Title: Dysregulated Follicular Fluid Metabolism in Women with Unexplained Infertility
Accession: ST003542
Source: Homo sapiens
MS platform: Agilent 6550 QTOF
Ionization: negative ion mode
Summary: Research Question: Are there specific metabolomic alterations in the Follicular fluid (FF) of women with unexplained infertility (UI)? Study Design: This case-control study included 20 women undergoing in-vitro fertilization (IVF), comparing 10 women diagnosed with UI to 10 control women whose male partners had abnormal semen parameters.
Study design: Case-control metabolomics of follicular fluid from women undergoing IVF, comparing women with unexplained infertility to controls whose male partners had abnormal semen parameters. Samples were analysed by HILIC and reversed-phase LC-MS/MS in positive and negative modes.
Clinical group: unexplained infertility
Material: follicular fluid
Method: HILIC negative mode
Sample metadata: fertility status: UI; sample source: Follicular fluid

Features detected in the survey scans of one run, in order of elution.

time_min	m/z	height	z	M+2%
4.86	819.0285	2.0e3	1	-
4.86	997.0382	2.0e3	1	108
4.86	879.0331	2.0e3	1	-
4.86	705.0212	1.8e3	-	-
4.86	791.0268	1.8e3	-	-
4.86	731.0156	1.7e3	-	-
4.90	993.0402	2.2e3	1	97
4.90	979.0380	2.2e3	1	-
4.90	937.0315	2.1e3	1	90
4.90	917.0353	2.1e3	-	-
4.90	901.0333	2.1e3	-	-
4.90	867.0296	2.1e3	-	-
4.90	943.0380	2.0e3	1	104
4.90	817.0298	2.0e3	-	-
4.90	953.0362	2.0e3	1	106
4.90	739.0233	1.7e3	-	-
4.90	733.0159	1.6e3	-	-
4.92	851.0288	2.1e3	1	-
4.92	963.0357	2.0e3	-	-
4.92	887.0314	1.9e3	-	-
4.92	861.0261	1.9e3	-	-
4.92	970.0462	1.7e3	-	-
4.97	896.5746	3.3e3	1	50
4.97	845.0306	2.2e3	-	-
4.97	911.0398	2.0e3	-	-
4.97	831.0269	2.0e3	-	-
4.97	713.0209	1.7e3	-	-
4.97	671.0176	1.7e3	-	-
4.97	956.0410	1.6e3	-	-
4.98	859.0264	2.2e3	-	-
4.98	915.0330	2.2e3	-	-
4.98	799.0295	2.1e3	-	-
4.98	903.0337	2.1e3	-	-
4.98	967.0346	2.1e3	-	-
4.98	987.0382	2.1e3	-	-
4.98	881.0362	2.1e3	-	-
4.98	843.0304	2.0e3	-	-
4.98	769.0261	2.0e3	-	-
4.98	789.0264	2.0e3	-	-
4.98	865.0335	2.0e3	-	-
4.98	837.0274	2.0e3	-	-
4.98	847.0286	1.9e3	1	104
4.98	835.0275	1.9e3	-	-
4.98	889.0269	1.8e3	-	-
4.98	873.0289	1.8e3	1	-
4.98	946.0381	1.7e3	-	-
4.98	755.0238	1.7e3	-	-
5.00	638.9460	4.7e3	-	-
5.00	839.0264	2.2e3	-	-
5.00	909.0333	2.1e3	-	-
5.00	927.0332	2.1e3	-	-
5.00	807.0290	2.0e3	1	-
5.00	785.0264	1.9e3	1	-
5.00	681.0158	1.7e3	-	-
5.00	687.0199	1.6e3	-	-
5.02	973.0423	2.3e3	1	-
5.02	961.0369	2.0e3	1	-
5.02	737.0187	1.8e3	-	-
5.02	733.0239	1.7e3	-	-
5.02	818.0305	1.7e3	-	-
5.02	689.0217	1.7e3	-	-
5.02	723.0236	1.6e3	-	-
5.02	908.0403	1.6e3	-	-
5.03	488.9563	5.5e3	-	-
5.03	841.0289	2.2e3	1	-
5.03	821.0275	2.1e3	1	-
5.03	969.0366	2.0e3	-	-
5.03	855.0323	1.9e3	-	-
5.03	765.0244	1.9e3	-	-
5.03	773.0230	1.9e3	-	-
5.03	757.0187	1.9e3	-	-
5.03	783.0256	1.8e3	-	-
5.03	930.0395	1.7e3	-	-
5.03	707.0169	1.7e3	-	-
5.03	958.0441	1.6e3	-	-
5.03	703.0187	1.6e3	-	-
5.08	380.9728	2.8e3	-	-
5.08	951.0378	2.0e3	-	-
5.08	977.0377	2.0e3	-	-
5.08	797.0293	1.9e3	-	-
5.08	811.0278	1.8e3	1	-
5.08	825.0247	1.8e3	1	109
5.08	727.0248	1.8e3	-	-
5.08	747.0220	1.7e3	-	-
5.08	745.0241	1.7e3	-	-
5.08	918.0426	1.6e3	-	-
5.10	588.9494	4.6e3	-	-
5.10	857.0296	2.1e3	1	86
5.10	933.0410	2.0e3	-	-
5.10	853.0305	2.0e3	-	-
5.10	508.0464	1.9e3	2	-
5.10	809.0314	1.9e3	-	-
5.10	833.0278	1.9e3	-	-
5.10	805.0284	1.8e3	1	-
5.10	763.0316	1.8e3	-	-
5.10	802.0365	1.7e3	-	-
5.10	741.0230	1.7e3	-	-
5.11	775.0269	1.9e3	1	95
5.11	897.0371	1.9e3	-	-
5.11	751.0238	1.8e3	1	92
5.11	888.0363	1.6e3	-	-
5.16	779.0261	1.9e3	1	96
5.16	771.0267	1.9e3	1	-
5.16	976.0399	1.6e3	-	-
5.17	877.0315	2.1e3	1	-
5.17	947.0413	1.8e3	-	-
5.17	709.0203	1.8e3	-	-
5.17	793.0277	1.8e3	-	-
5.17	729.0250	1.7e3	-	-
5.17	699.0202	1.7e3	1	96
5.17	657.0128	1.6e3	1	-
5.17	854.0359	1.6e3	-	-
5.17	715.0219	1.6e3	1	108
5.19	813.0275	2.1e3	1	-
5.19	795.0250	2.0e3	-	-
5.19	869.0280	1.9e3	1	-
5.19	749.0231	1.8e3	1	-
5.19	889.0383	1.6e3	-	-
5.19	912.0384	1.6e3	-	-
5.19	673.0151	1.6e3	-	-
5.23	538.9531	3.7e3	-	-
5.23	145.0839	2.4e3	-	-
5.23	767.0271	1.8e3	-	-
5.23	761.0229	1.7e3	1	-
5.27	695.0154	1.9e3	-	-
5.27	839.0343	1.7e3	-	-
5.27	907.0395	1.6e3	-	-
5.27	677.0155	1.6e3	-	-
5.27	740.0337	1.6e3	-	-
5.29	438.9614	4.7e3	-	-
5.29	330.9772	2.5e3	-	-
5.29	803.0282	2.0e3	-	-
5.29	257.0653	2.0e3	-	-
5.29	873.0374	1.8e3	-	-
5.29	675.0219	1.6e3	-	-
5.33	452.2722	4.3e3	-	-
5.33	742.5364	1.9e3	1	-
5.33	856.0391	1.6e3	-	-
5.33	719.0219	1.6e3	1	103
5.37	671.4580	3.5e3	1	-
5.37	725.0213	1.7e3	-	-
5.42	885.5408	4.6e4	1	17
5.42	645.4423	3.8e3	1	-
5.42	685.4741	3.0e3	1	-
5.42	911.5495	2.0e3	-	-
5.42	759.0241	2.0e3	1	-
5.42	910.5433	1.8e3	-	-
5.42	757.0276	1.7e3	-	-
5.47	861.5408	1.6e4	1	26
5.47	833.5113	5.8e3	1	-
5.47	659.4578	4.4e3	1	-
5.47	857.5110	4.3e3	1	-
5.47	193.8117	3.4e3	-	-
5.47	859.5213	2.8e3	-	-
5.47	699.4905	1.7e3	-	-
5.51	835.5245	4.3e3	1	-
5.55	197.8042	5.8e4	-	-
5.55	195.8074	4.8e4	-	-
5.55	199.8011	2.7e4	-	-
5.55	201.7982	5.4e3	-	-
5.55	499.3018	3.6e3	-	-
5.55	280.9817	1.7e3	-	-
5.57	471.2713	4.0e3	1	-
5.57	388.9647	3.5e3	-	-
5.57	238.9764	2.6e3	-	-
5.64	187.0942	3.3e3	-	-
5.72	130.9905	2.6e3	-	-
5.77	116.9933	1.6e3	-	-
5.83	288.9712	4.2e3	-	-
5.83	180.9867	2.3e3	-	-
5.91	416.1204	1.9e3	-	-
5.95	309.1134	3.5e3	-	-
6.01	338.9688	2.5e3	-	-
6.03	231.0274	2.3e3	-	-
6.04	188.9791	2.6e3	-	-
6.06	397.1662	1.0e4	1	-
6.06	275.0167	2.6e3	-	-
6.06	159.0074	1.9e3	-	-
6.06	999.0526	1.6e3	-	-
6.11	161.0032	3.7e3	-	-
6.14	412.3011	3.4e3	-	-
6.14	227.0182	2.0e3	-	-
6.18	165.0164	1.6e3	-	-
6.25	129.0163	2.0e3	-	-
6.31	147.0265	2.8e3	-	-
6.31	123.8990	1.8e3	-	-
6.35	317.0892	4.6e3	-	-
6.35	388.1254	3.8e3	-	-
6.35	331.1038	2.4e3	-	-
6.35	431.1680	1.6e3	-	-
6.35	319.0867	1.6e3	-	-
6.39	441.1908	7.7e3	1	-
6.39	174.0375	6.0e3	-	-
6.39	459.1630	1.8e3	-	-
6.39	215.0272	1.6e3	-	-
6.43	265.0525	2.9e5	1	2
6.43	111.0061	7.9e4	1	-
6.43	173.0057	3.9e4	1	-
6.43	603.3115	4.6e3	1	-
6.43	153.8648	3.6e3	-	-
6.43	124.9885	2.8e3	-	-
6.43	203.0518	2.1e3	-	-
6.43	309.0776	1.9e3	-	-
6.48	133.0111	3.3e4	1	-
6.48	485.1073	1.8e4	1	9
6.48	115.0007	8.3e3	-	-
6.48	484.1109	4.7e3	-	-
6.48	631.3427	4.0e3	1	-
6.48	353.0667	3.8e3	-	-
6.48	411.0711	2.5e3	-	-
6.48	153.0161	1.8e3	-	-
6.55	169.0107	4.0e4	1	-
6.55	369.0245	1.4e4	1	8
6.55	134.8913	1.1e4	-	-
6.55	125.0214	1.1e4	-	-
6.55	236.9839	6.3e3	1	-
6.55	162.0161	3.7e3	-	-
6.55	190.0109	3.1e3	-	-
6.55	493.0928	3.0e3	1	-
6.55	205.0308	2.1e3	-	-
6.55	146.0215	1.9e3	-	-
6.55	115.9177	1.9e3	-	-
6.55	359.0612	1.7e3	-	-
6.60	353.1388	5.6e3	-	-
6.65	136.8885	4.1e3	-	-
6.65	368.0279	3.6e3	-	-
6.70	326.0242	4.1e3	-	-
6.70	254.0404	2.3e3	-	-
6.70	167.8327	1.9e3	-	-
6.75	599.5198	2.1e3	-	-
6.77	282.0357	3.1e3	-	-
6.77	234.0003	1.7e3	-	-
7.01	377.0800	2.4e4	1	30
7.01	341.1031	2.6e3	-	-
7.01	155.8619	2.5e3	-	-
7.12	397.2246	1.6e3	-	-
7.21	325.1784	3.4e3	-	-
7.27	311.1632	3.4e3	1	-
7.37	237.0865	2.2e3	-	-
7.37	342.0199	1.8e3	-	-
7.49	339.1939	3.1e3	-	-
7.56	265.1426	1.1e4	-	-
7.62	309.1683	2.3e3	1	-
7.68	571.4890	2.4e3	-	-
7.71	293.1731	4.3e3	-	-
7.95	800.1234	3.7e3	1	-
8.00	708.0793	3.9e3	1	-
8.13	616.0539	2.0e3	-	-
8.13	297.0223	1.8e3	-	-
8.13	152.0318	1.7e3	-	-
8.18	258.9161	4.3e3	-	-
8.18	168.0263	2.3e3	-	-
8.25	393.2711	3.5e3	1	-
8.31	132.8645	7.9e3	-	-
8.42	710.0920	2.0e3	-	-
8.47	799.1209	6.8e3	-	-
8.53	134.8621	8.8e3	-	-
8.59	136.8595	3.3e3	-	-
8.70	373.0769	6.1e3	1	-
8.88	418.0694	3.5e3	-	-
9.05	359.0918	1.8e3	-	-
9.21	359.0968	1.7e3	-	-
9.31	649.0628	1.9e3	1	-
9.63	417.0660	1.2e4	-	-
9.97	451.0689	1.9e3	2	-
9.97	389.1092	1.6e3	-	-
10.02	296.0749	3.3e3	-	-
10.30	509.0512	5.6e3	-	-
10.30	517.0542	4.5e3	2	-
10.35	487.0569	1.9e3	-	-
10.41	516.5580	1.6e3	-	-
10.46	515.0550	1.9e3	-	-
10.46	435.0755	1.8e3	-	-
10.57	464.0583	9.4e3	1	-
10.57	177.0358	1.8e3	-	-
10.67	508.0479	2.2e4	-	-
10.83	486.0532	6.9e3	2	-
10.91	174.9503	4.4e3	-	-
10.91	236.9111	1.9e3	-	-
10.91	167.0172	1.8e3	-	-
10.96	464.5601	4.9e3	-	-
11.03	508.5496	1.4e4	1	-
11.12	257.8140	1.3e4	-	-
11.19	495.0586	2.1e3	1	-
11.32	128.0320	5.6e3	1	-
11.37	212.9647	1.7e3	-	-
11.42	220.8406	1.7e3	-	-
11.51	210.9691	2.6e3	-	-
11.58	219.8408	1.7e4	-	-
11.60	259.8108	4.6e3	-	-
11.61	195.0299	2.6e3	-	-
11.76	159.8412	3.6e3	-	-
11.78	223.8346	3.0e3	-	-
11.79	255.8170	1.3e4	-	-
11.85	154.9435	1.9e3	-	-
11.97	221.8377	1.2e4	-	-
11.97	177.0191	2.1e3	-	-
11.99	184.8721	2.3e3	-	-
12.05	163.8354	3.2e3	-	-
12.19	161.8383	5.4e3	-	-
12.35	167.0170	3.4e3	-	-
12.44	164.8323	3.0e4	-	-
12.52	201.7975	5.5e3	-	-
12.52	166.8291	3.5e3	-	-
12.56	195.8067	4.3e4	-	-
12.62	160.8384	1.1e5	-	-
12.70	197.8036	5.5e4	-	-
12.77	158.8428	6.4e3	-	-
12.77	193.8111	3.2e3	-	-
12.85	199.8005	2.5e4	-	-
12.92	162.8354	1.0e5	-	-
12.92	134.0436	3.1e3	-	-
13.44	191.0519	7.2e3	1	-
13.67	179.0518	1.6e3	-	-
14.50	195.0456	2.2e3	-	-
14.98	165.0359	2.0e3	-	-
15.19	195.0438	6.0e3	-	-
15.26	172.8370	2.2e3	-	-
15.37	174.8348	2.0e3	-	-
16.28	173.0414	4.8e3	-	-
16.28	172.8353	2.0e3	-	-
16.54	731.0164	2.4e3	1	66
16.56	783.3754	1.7e3	1	48
16.59	697.4567	2.7e3	1	83
16.59	811.3718	1.8e3	-	-
16.66	725.4881	4.8e3	1	43
16.66	711.4724	3.5e3	-	-
16.66	701.4628	1.6e3	-	-
16.71	153.8647	2.9e3	-	-
16.71	409.3037	2.9e3	1	-
16.75	508.0481	3.2e4	2	-
16.75	527.3300	3.6e3	-	-
16.75	581.4253	3.4e3	1	39
16.75	155.8618	2.0e3	-	-
16.75	442.0651	1.8e3	-	-
16.76	464.0585	1.2e4	2	-
16.76	485.3395	2.2e3	-	-
16.76	495.5598	1.7e3	-	-
16.76	451.0683	1.7e3	2	-
16.78	486.0531	9.5e3	2	-
16.78	499.3562	6.5e3	1	-
16.78	517.0532	5.5e3	2	-
16.78	535.3329	3.7e3	-	-
16.78	281.2434	2.3e3	-	-
16.78	525.3706	2.1e3	-	-
16.78	457.3095	2.0e3	-	-
16.78	186.0729	1.9e3	-	-
16.83	255.2281	5.3e3	1	-
16.89	283.2590	7.4e3	1	-
16.93	975.0475	1.9e3	-	-
16.93	997.0448	1.9e3	-	-
16.93	967.0444	1.8e3	-	-
16.93	963.0435	1.8e3	-	-
16.93	947.0422	1.8e3	-	-
16.93	917.0349	1.8e3	-	-
16.93	961.0429	1.8e3	-	-
16.93	875.0268	1.8e3	-	-
16.93	945.0382	1.8e3	-	-
16.93	953.0403	1.8e3	-	-
16.93	869.0331	1.8e3	1	84
16.93	935.0363	1.7e3	-	-
16.93	957.0406	1.7e3	-	-
16.93	979.0479	1.7e3	-	-
16.93	981.0464	1.7e3	-	-
16.93	969.0430	1.7e3	-	-
16.93	985.0478	1.7e3	-	-
16.93	983.0443	1.7e3	-	-
16.93	993.0516	1.7e3	-	-
16.93	909.0368	1.7e3	-	-
16.93	931.0390	1.7e3	-	-
16.93	951.0371	1.7e3	-	-
16.93	989.0496	1.7e3	-	-
16.93	991.0463	1.6e3	-	-
16.93	925.0360	1.6e3	-	-
16.93	987.0426	1.6e3	-	-
16.93	977.0429	1.6e3	-	-
16.93	905.0308	1.6e3	-	-
16.93	885.0358	1.6e3	-	-
16.93	973.0430	1.6e3	-	-
16.93	877.0256	1.6e3	-	-
16.93	913.0394	1.6e3	-	-
16.93	893.0325	1.6e3	-	-
16.96	495.0568	2.5e3	-	-
16.96	242.1709	1.9e3	-	-
16.96	949.0373	1.7e3	-	-
16.96	220.1422	1.7e3	-	-
16.96	939.0397	1.6e3	-	-
17.04	599.5203	1.3e4	1	38
17.04	515.0513	1.9e3	2	-
17.09	627.5517	3.9e3	1	38
17.09	397.2201	2.6e3	-	-
17.09	473.0634	1.6e3	-	-
17.13	413.1044	2.6e3	-	-
17.19	353.1942	5.2e3	1	-
17.19	236.1005	2.1e3	-	-
17.25	309.1682	1.1e4	1	-
17.25	421.2198	5.1e3	1	-
17.25	327.0109	2.7e3	-	-
17.25	381.2252	2.6e3	-	-
17.25	174.9443	2.2e3	-	-
